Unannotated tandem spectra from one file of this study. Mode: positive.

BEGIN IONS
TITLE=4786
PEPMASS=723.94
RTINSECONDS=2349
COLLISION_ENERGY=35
715.77 1
714.59 100
706.12 6
705.34 8
679.14 2
664.19 7
658.77 4
655.53 3
651.30 1
650.40 4
646.57 2
645.53 13
640.19 1
618.65 1
594.91 4
555.32 3
538.30 2
537.14 1
526.40 1
473.41 1
437.47 1
402.38 2
353.16 3
303.36 2
END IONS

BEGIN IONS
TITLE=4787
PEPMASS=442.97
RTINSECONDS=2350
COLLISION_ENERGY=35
442.60 5
437.03 2
436.34 3
434.89 5
433.90 100
430.67 6
427.57 2
426.54 3
425.15 6
424.24 6
416.59 4
415.30 2
399.80 2
399.05 4
398.25 2
386.67 2
384.94 4
383.18 2
381.01 2
379.92 2
374.36 2
371.04 3
369.98 2
368.19 2
367.06 4
352.98 3
335.19 11
315.98 2
313.40 2
288.17 3
286.18 5
284.13 2
275.03 3
272.49 2
244.84 2
185.04 5
END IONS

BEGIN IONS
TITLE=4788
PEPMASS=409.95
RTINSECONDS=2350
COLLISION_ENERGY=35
409.77 16
401.65 13
400.79 16
400.15 22
399.20 5
397.81 10
396.35 5
395.45 8
393.28 10
392.23 29
391.16 17
386.71 5
383.63 14
382.42 8
371.17 5
366.94 13
365.87 16
364.95 11
352.96 13
351.93 9
350.05 6
345.78 15
337.77 8
336.72 7
336.01 8
331.62 10
327.61 5
324.90 5
323.01 6
319.89 9
295.14 11
294.20 100
276.17 8
267.08 8
262.74 5
146.99 5
END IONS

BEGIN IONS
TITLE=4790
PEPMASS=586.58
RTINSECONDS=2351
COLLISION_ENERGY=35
574.55 13
566.55 100
565.81 2
543.80 1
516.26 2
509.03 64
477.27 6
467.76 8
462.13 17
461.31 5
460.46 2
449.38 2
396.50 3
395.86 11
334.17 1
329.31 3
302.72 2
253.08 1
END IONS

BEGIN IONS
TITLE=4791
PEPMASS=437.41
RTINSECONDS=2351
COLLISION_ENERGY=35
430.10 2
429.00 3
428.05 100
426.22 1
420.21 1
419.15 1
394.03 2
392.92 1
381.16 1
377.08 1
373.14 1
371.39 2
368.73 1
355.30 2
347.18 1
346.39 1
345.14 3
321.27 2
302.40 2
301.27 3
300.23 1
294.31 3
273.02 3
272.28 2
257.15 1
255.30 2
200.03 3
199.06 4
172.19 2
END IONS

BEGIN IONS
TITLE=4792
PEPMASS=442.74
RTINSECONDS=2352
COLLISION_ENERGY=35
442.84 12
436.67 5
435.87 6
434.63 8
433.78 100
432.17 4
430.48 11
428.31 4
427.41 8
425.32 7
424.17 13
416.75 4
415.45 3
399.89 6
398.89 9
398.10 4
387.81 4
386.11 3
385.13 7
383.20 6
381.83 3
379.79 6
378.39 3
376.01 3
369.35 3
368.22 4
367.21 4
357.29 4
352.37 7
335.00 21
323.39 3
315.96 3
314.99 6
313.95 3
185.06 4
155.92 4
END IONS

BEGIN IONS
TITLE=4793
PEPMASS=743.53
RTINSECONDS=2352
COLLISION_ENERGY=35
734.23 78
731.84 8
730.89 11
729.80 3
728.66 4
726.68 13
725.64 100
724.77 49
701.87 5
699.52 50
698.42 5
681.25 9
679.55 3
678.79 9
672.32 4
670.03 10
669.00 5
664.61 7
659.67 4
650.98 3
632.43 4
615.89 4
614.73 4
571.63 4
472.51 9
460.41 3
454.33 10
444.45 5
436.25 13
385.42 6
355.35 5
337.06 13
320.21 9
288.24 17
272.23 12
255.33 16
END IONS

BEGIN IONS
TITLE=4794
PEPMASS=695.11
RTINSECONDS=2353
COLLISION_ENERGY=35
686.03 100
677.07 8
676.32 1
630.51 3
621.64 3
588.52 8
570.34 1
566.42 4
555.14 5
537.19 3
509.81 2
473.51 7
460.38 4
353.26 1
345.42 2
239.98 1
END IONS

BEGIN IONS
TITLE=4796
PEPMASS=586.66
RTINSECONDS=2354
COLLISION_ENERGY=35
574.53 17
566.58 100
516.23 2
509.07 63
477.59 3
476.92 2
467.83 6
462.19 12
461.48 8
460.54 3
456.24 1
449.40 2
433.28 1
432.29 1
395.88 12
363.80 2
329.30 3
302.89 4
253.16 2
END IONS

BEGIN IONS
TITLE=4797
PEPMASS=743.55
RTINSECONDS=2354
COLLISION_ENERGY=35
735.12 3
734.17 55
731.03 7
728.20 3
726.66 16
725.65 100
724.82 51
701.13 3
699.55 33
698.83 10
684.73 3
683.41 3
681.29 9
679.87 4
678.78 12
673.44 3
670.56 6
669.92 5
669.13 4
664.66 4
656.32 3
632.26 3
472.39 8
460.27 4
454.31 12
436.31 18
385.36 3
368.10 3
355.12 4
337.13 12
320.30 9
289.25 3
288.21 15
272.24 9
255.22 18
254.20 3
END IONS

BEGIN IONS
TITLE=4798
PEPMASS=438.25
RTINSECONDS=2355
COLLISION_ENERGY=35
437.98 42
430.00 8
428.77 100
427.44 13
426.37 8
421.25 23
420.14 45
417.41 9
413.71 10
411.00 8
396.99 12
395.71 13
394.80 10
393.75 13
392.82 12
378.44 13
376.34 8
375.08 9
368.67 10
367.56 8
366.78 13
365.73 12
363.92 8
360.32 8
358.30 9
348.83 16
347.53 12
329.69 9
328.81 9
324.05 8
321.98 9
321.09 13
311.14 10
310.39 8
295.09 9
203.99 11
END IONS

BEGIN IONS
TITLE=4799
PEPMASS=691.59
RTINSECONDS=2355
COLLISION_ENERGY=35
682.99 4
682.31 32
678.92 11
676.56 7
673.78 46
672.80 10
670.98 5
648.40 5
647.01 7
627.42 10
626.51 14
616.62 4
615.35 4
609.38 8
606.28 3
605.36 17
599.44 100
581.59 51
575.45 69
572.70 12
564.11 4
557.25 14
530.38 15
512.40 6
497.38 4
470.29 6
461.77 3
446.30 54
443.28 24
428.38 4
333.24 39
315.25 21
314.19 13
259.23 8
241.13 6
204.11 15
END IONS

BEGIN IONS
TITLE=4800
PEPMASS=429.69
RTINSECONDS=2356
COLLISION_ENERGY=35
429.74 1
422.89 1
422.19 1
420.96 5
420.00 100
418.36 1
414.41 1
412.20 5
411.16 5
402.92 1
386.15 2
385.17 11
367.21 4
359.77 2
358.83 8
358.20 4
357.07 2
342.16 1
341.12 4
288.10 3
286.19 3
272.14 4
262.95 2
261.93 1
243.97 2
185.03 4
157.02 1
END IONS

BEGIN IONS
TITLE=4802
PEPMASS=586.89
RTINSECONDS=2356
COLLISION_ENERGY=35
574.59 16
567.54 3
566.57 100
516.16 1
509.88 2
509.09 62
477.38 5
467.82 7
462.44 8
461.73 13
460.50 2
449.29 1
433.28 1
432.28 1
396.43 4
395.81 9
363.85 1
334.18 1
329.28 3
302.71 3
253.16 1
END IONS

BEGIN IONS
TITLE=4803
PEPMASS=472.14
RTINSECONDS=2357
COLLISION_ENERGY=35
465.74 18
463.32 44
462.54 38
461.46 19
459.98 47
458.20 9
456.92 12
456.03 18
455.32 17
454.38 45
453.68 45
431.06 9
428.58 11
427.51 47
413.08 13
412.07 13
408.98 14
407.82 10
405.21 13
404.28 8
400.17 11
396.69 10
390.51 9
386.19 11
385.01 9
383.92 19
382.92 15
344.79 10
327.23 15
288.14 23
286.72 10
280.26 11
272.23 44
254.99 100
212.14 9
175.10 15
END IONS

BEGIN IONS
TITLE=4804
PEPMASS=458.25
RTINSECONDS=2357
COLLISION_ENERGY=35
457.86 48
452.04 12
449.80 38
448.76 100
447.64 14
444.29 16
443.07 17
441.91 29
440.87 23
439.96 57
438.82 24
434.92 10
432.15 15
430.06 16
419.54 10
416.19 23
415.16 24
413.95 65
402.46 25
401.59 20
398.21 28
396.34 13
395.17 10
394.42 17
393.64 14
392.83 18
390.30 10
389.30 14
385.88 21
383.88 17
364.09 10
331.06 10
330.07 10
329.27 18
301.22 11
288.34 22
END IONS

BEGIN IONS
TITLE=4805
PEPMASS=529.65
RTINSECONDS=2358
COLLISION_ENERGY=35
529.78 23
521.97 12
521.13 100
520.12 65
518.67 11
517.76 38
516.71 13
514.72 9
513.76 17
512.99 18
511.97 67
511.02 44
501.12 8
488.17 9
486.13 18
485.26 19
484.28 17
472.60 20
471.64 18
470.08 10
469.19 11
468.02 20
466.61 29
465.49 26
462.15 20
458.24 10
456.88 10
455.95 25
454.81 22
443.98 12
420.78 44
414.23 12
402.88 26
401.96 9
356.84 9
344.73 31
END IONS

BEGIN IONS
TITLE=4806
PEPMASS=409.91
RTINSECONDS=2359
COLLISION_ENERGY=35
409.82 16
403.77 13
401.47 17
400.82 33
398.52 10
397.74 45
395.25 12
394.49 22
393.35 30
392.27 33
391.58 35
390.79 18
384.76 17
383.97 11
383.19 15
381.13 10
367.92 11
366.81 29
365.93 23
365.14 21
353.18 22
346.43 23
345.72 45
339.36 10
337.32 11
336.37 14
331.71 18
324.53 10
323.44 10
320.08 19
295.23 28
294.16 100
281.25 16
276.21 16
267.18 18
147.03 11
END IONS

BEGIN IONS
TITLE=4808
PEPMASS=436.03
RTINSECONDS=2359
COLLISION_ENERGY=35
428.22 1
427.05 100
371.29 2
355.31 1
353.35 3
300.24 6
282.28 2
272.22 5
255.21 2
199.11 7
175.08 2
171.04 2
END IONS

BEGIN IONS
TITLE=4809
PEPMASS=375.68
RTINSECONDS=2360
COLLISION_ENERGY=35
375.93 31
369.65 21
366.79 32
365.78 41
364.54 24
358.10 40
357.02 38
349.86 35
348.82 18
347.92 36
346.97 20
336.24 13
334.80 22
333.84 22
332.97 33
331.97 62
330.86 65
319.76 26
318.86 18
316.85 18
316.05 22
310.22 17
306.68 14
303.91 21
302.77 15
301.94 23
300.92 15
266.91 20
265.76 15
264.79 28
249.03 28
247.92 100
246.94 28
235.76 18
217.90 35
118.92 32
END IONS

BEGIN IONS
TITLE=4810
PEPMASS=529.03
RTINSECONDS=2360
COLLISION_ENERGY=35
528.64 54
520.52 77
519.53 84
517.02 54
513.54 34
512.12 23
511.05 100
510.13 16
508.97 18
501.13 15
488.76 16
487.88 17
486.96 23
485.09 36
483.21 18
472.37 19
471.38 17
469.70 17
468.90 23
467.94 28
467.16 15
466.10 33
465.04 29
463.95 25
462.92 16
456.85 21
455.63 17
454.77 17
452.68 21
438.95 20
436.01 15
420.78 37
414.45 25
402.78 17
402.09 22
361.71 17
END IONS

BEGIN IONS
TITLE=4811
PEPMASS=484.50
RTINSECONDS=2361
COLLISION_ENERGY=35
484.83 26
476.54 18
475.60 44
474.80 74
472.20 67
469.64 30
468.59 23
467.21 74
466.13 100
464.11 18
460.64 15
458.69 19
443.40 24
442.01 31
440.96 41
440.02 25
439.23 19
429.47 23
428.15 21
426.11 21
424.67 17
423.04 19
420.93 19
419.03 16
416.94 16
414.19 14
413.02 24
411.04 18
410.05 24
409.03 20
405.41 14
378.67 17
364.97 15
356.89 89
317.15 14
298.95 19
END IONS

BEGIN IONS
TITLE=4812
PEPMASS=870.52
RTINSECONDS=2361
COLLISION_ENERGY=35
853.62 5
852.65 100
828.60 2
826.70 69
824.67 11
808.68 8
806.64 2
796.97 2
792.61 3
780.49 2
743.79 4
672.63 4
654.52 5
599.33 8
581.40 62
571.51 11
569.47 2
563.50 4
553.49 2
537.49 2
486.49 20
472.42 7
468.35 57
454.35 4
450.34 3
399.30 41
385.32 6
381.28 15
371.33 5
368.37 3
355.20 5
353.18 3
300.20 8
282.16 5
272.19 9
255.22 2
END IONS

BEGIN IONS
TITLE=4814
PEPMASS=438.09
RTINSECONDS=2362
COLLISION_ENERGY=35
437.77 7
429.72 9
428.48 100
427.23 7
423.80 3
422.88 4
421.03 4
420.10 8
412.81 3
410.21 3
398.92 3
394.31 7
393.20 3
377.76 3
374.61 2
367.06 3
366.36 4
349.03 4
346.12 3
335.18 3
333.55 2
324.31 2
323.39 2
322.30 3
321.42 3
320.06 2
318.89 2
302.45 2
301.23 3
300.16 2
294.28 5
272.02 3
256.27 2
200.97 2
200.01 5
193.08 2
END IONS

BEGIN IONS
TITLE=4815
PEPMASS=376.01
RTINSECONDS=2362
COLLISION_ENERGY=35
375.85 88
371.98 19
369.30 46
367.45 19
366.48 61
365.29 13
364.51 13
359.27 18
358.03 50
357.35 31
351.82 13
350.68 17
349.79 18
348.78 24
347.49 27
339.41 17
337.42 26
334.07 15
332.91 58
331.91 100
331.15 37
329.84 17
319.80 23
318.81 16
317.97 15
314.10 17
308.07 15
307.00 18
306.28 24
305.10 13
303.88 32
302.02 21
264.69 21
249.00 50
246.91 30
118.91 15
END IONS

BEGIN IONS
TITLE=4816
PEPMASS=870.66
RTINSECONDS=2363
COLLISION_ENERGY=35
853.64 11
852.60 100
828.60 3
827.67 5
826.67 73
826.05 4
824.67 3
808.59 5
792.48 4
743.64 6
672.60 6
655.44 2
654.54 8
599.43 9
582.37 4
581.42 69
571.51 10
569.34 2
563.39 4
553.44 3
537.23 2
486.34 24
472.42 8
468.30 67
454.36 5
450.37 4
399.32 47
385.39 5
381.22 16
371.42 6
368.27 2
355.44 5
353.41 2
300.27 9
282.18 3
272.19 11
END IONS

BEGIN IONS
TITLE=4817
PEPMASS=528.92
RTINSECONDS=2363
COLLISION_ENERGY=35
528.68 50
520.30 76
519.36 66
518.13 20
517.28 42
516.28 28
515.33 20
514.26 17
513.40 47
512.34 13
511.33 100
510.19 32
508.97 26
502.47 24
488.86 15
486.96 13
486.21 22
485.08 45
484.19 26
472.62 15
471.54 25
470.60 16
469.06 15
468.08 15
466.19 23
464.83 35
460.62 14
456.93 20
455.04 24
439.13 13
438.28 13
437.04 17
435.73 15
402.84 18
401.79 19
361.51 15
END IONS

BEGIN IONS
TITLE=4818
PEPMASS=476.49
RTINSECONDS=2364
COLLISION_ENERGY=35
476.62 16
470.47 5
469.68 5
468.31 31
467.39 25
466.58 14
465.54 6
464.37 40
462.87 6
461.17 7
460.22 12
459.29 100
458.68 31
457.68 25
456.84 4
456.03 10
447.99 8
434.04 5
432.80 10
431.87 10
420.08 6
419.13 7
418.07 5
415.10 4
411.96 8
410.97 9
408.90 8
403.59 6
402.50 6
395.09 4
363.89 5
356.92 12
348.87 4
329.19 10
294.97 4
237.29 6
END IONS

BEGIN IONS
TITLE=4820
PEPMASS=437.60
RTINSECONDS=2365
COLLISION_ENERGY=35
428.86 5
428.06 100
426.90 3
381.28 2
372.42 1
354.21 1
350.42 1
302.18 2
301.38 2
300.22 3
283.08 2
273.08 1
272.14 2
201.13 1
199.95 3
199.08 7
175.08 1
END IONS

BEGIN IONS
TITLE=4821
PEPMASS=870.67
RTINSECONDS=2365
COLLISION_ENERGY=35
853.63 9
852.68 100
827.61 7
826.66 73
824.76 4
808.81 4
808.13 3
792.41 3
743.53 5
672.50 6
655.54 2
654.47 6
599.41 9
582.42 4
581.34 67
571.52 10
569.51 2
563.57 5
553.45 3
537.32 2
486.33 24
472.49 7
469.27 3
468.41 60
454.37 5
450.30 3
399.28 45
385.40 5
381.28 16
371.28 6
368.29 2
355.35 6
300.15 9
282.23 4
272.14 12
255.07 3
END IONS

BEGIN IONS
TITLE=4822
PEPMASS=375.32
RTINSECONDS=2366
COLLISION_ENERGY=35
375.01 67
369.16 30
366.75 41
365.93 60
364.96 24
363.62 15
358.02 27
357.11 39
356.20 15
351.97 20
350.81 15
349.92 30
349.02 30
347.22 26
338.78 16
333.90 16
332.97 20
331.88 30
330.96 45
330.28 37
322.07 18
320.00 16
314.92 16
310.75 22
309.61 16
306.09 20
304.82 17
304.01 13
302.94 17
302.05 20
287.00 17
264.94 23
248.95 25
247.92 100
217.96 52
118.90 39
END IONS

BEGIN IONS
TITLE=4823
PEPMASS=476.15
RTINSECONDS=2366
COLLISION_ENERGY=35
476.54 8
468.06 28
466.86 31
465.50 32
464.42 40
463.70 26
462.89 7
460.93 11
459.31 100
458.47 41
457.55 31
456.94 7
448.03 21
437.25 5
435.22 10
434.22 6
432.94 21
432.14 13
431.43 6
421.86 7
421.06 6
419.30 5
418.00 7
415.52 10
411.79 9
411.04 11
410.10 7
409.03 12
405.65 7
403.85 10
402.90 10
356.77 20
353.35 7
329.21 9
308.85 9
302.23 13
END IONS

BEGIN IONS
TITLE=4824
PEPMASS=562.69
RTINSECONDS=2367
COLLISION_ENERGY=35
554.14 100
553.25 70
552.29 4
550.93 4
550.10 5
547.86 2
546.19 2
545.07 27
544.36 8
543.70 3
541.89 5
534.96 2
521.71 2
520.91 2
519.06 5
517.89 4
505.12 4
504.02 2
502.03 2
499.54 6
498.25 4
493.28 2
490.57 3
489.67 7
482.16 2
480.35 2
476.93 2
472.08 10
471.17 3
456.21 2
448.88 2
446.99 3
435.92 2
430.07 5
428.40 2
317.37 2
END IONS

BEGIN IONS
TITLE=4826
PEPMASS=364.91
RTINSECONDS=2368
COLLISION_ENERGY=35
365.29 24
362.18 15
358.24 30
355.92 61
355.13 40
349.29 17
348.13 27
347.18 58
346.36 82
339.82 15
338.48 40
336.96 15
336.21 21
326.81 16
324.73 29
323.01 16
321.84 50
320.92 100
320.04 33
319.04 27
308.97 18
306.90 19
305.82 21
304.94 33
303.97 22
300.91 26
296.75 13
292.96 17
291.03 34
288.08 24
282.15 23
276.86 25
247.06 18
237.75 21
212.96 15
185.06 19
END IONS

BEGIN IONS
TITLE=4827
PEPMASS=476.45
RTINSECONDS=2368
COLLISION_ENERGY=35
476.28 6
470.27 11
468.49 12
467.75 19
466.86 12
466.02 4
464.50 45
463.87 4
462.70 10
461.41 5
460.37 7
459.25 100
457.60 22
448.83 3
447.76 6
434.98 6
433.01 9
432.08 7
431.09 3
420.57 4
419.40 5
416.95 4
415.95 5
414.93 4
413.17 4
412.33 4
411.29 8
409.03 8
404.79 4
403.82 5
402.60 5
364.00 4
356.85 8
352.66 3
348.91 3
329.21 7
END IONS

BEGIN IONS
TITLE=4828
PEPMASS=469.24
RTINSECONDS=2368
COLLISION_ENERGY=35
460.54 60
459.78 81
459.02 19
457.09 62
454.28 14
453.25 15
452.13 14
451.03 100
449.07 22
443.79 18
441.73 17
426.62 19
425.75 29
424.96 25
424.17 26
422.78 13
411.70 30
409.74 13
408.58 34
407.24 19
405.31 15
404.34 17
397.88 19
396.47 31
395.38 17
394.13 31
382.13 22
378.86 35
377.01 15
360.71 19
353.01 60
342.97 16
340.99 14
301.56 17
283.96 37
240.06 20
END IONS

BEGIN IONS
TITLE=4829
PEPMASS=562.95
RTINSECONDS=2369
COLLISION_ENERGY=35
562.99 2
555.16 4
554.27 100
553.54 92
552.44 4
551.16 9
547.15 4
546.10 3
545.08 40
544.21 5
542.79 3
519.88 4
519.06 5
518.17 5
503.10 2
501.65 34
499.50 6
498.31 3
493.20 4
489.95 4
489.13 5
480.52 4
476.95 3
471.96 17
471.02 3
452.82 5
447.17 3
445.46 2
444.32 4
436.01 4
430.10 12
429.32 2
428.28 3
413.24 2
395.33 9
317.17 5
END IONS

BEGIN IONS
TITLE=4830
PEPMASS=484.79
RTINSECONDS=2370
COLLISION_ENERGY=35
484.92 42
478.10 15
476.14 60
475.29 52
474.27 24
473.28 43
472.45 93
471.30 20
469.98 37
468.93 33
467.24 100
466.21 67
465.04 15
464.14 24
444.09 15
443.22 26
442.33 25
441.04 41
440.21 43
438.90 15
428.57 30
425.92 19
424.86 41
423.06 14
420.95 30
413.13 23
411.94 25
410.95 28
408.97 23
397.84 15
395.09 27
392.52 16
357.83 46
356.70 37
300.09 14
284.40 20
END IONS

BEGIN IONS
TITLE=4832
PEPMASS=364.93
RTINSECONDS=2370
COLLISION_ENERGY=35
364.86 67
359.49 28
356.01 100
355.16 83
351.87 10
350.54 12
347.11 35
346.25 19
340.77 16
338.69 22
337.06 50
331.71 9
324.96 17
324.19 18
323.00 16
321.81 24
320.84 80
319.78 34
310.31 18
307.11 11
305.92 9
302.99 14
301.07 23
296.02 11
294.49 30
292.82 13
287.82 13
279.14 16
276.71 24
275.05 14
270.74 13
247.00 20
238.99 10
237.47 9
234.27 9
213.05 33
END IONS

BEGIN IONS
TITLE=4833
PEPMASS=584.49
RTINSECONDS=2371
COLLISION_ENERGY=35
584.83 24
575.57 77
574.57 14
572.94 68
572.28 100
569.44 18
568.24 13
567.31 37
566.35 59
558.39 21
557.24 15
544.16 17
541.13 25
539.96 32
530.16 13
528.82 15
524.69 16
523.04 18
519.70 24
517.76 23
512.69 15
511.85 34
511.07 47
505.20 28
494.97 30
493.29 18
490.62 14
477.21 13
469.36 13
467.30 20
466.30 13
465.17 14
459.07 14
456.98 20
456.17 14
334.85 13
END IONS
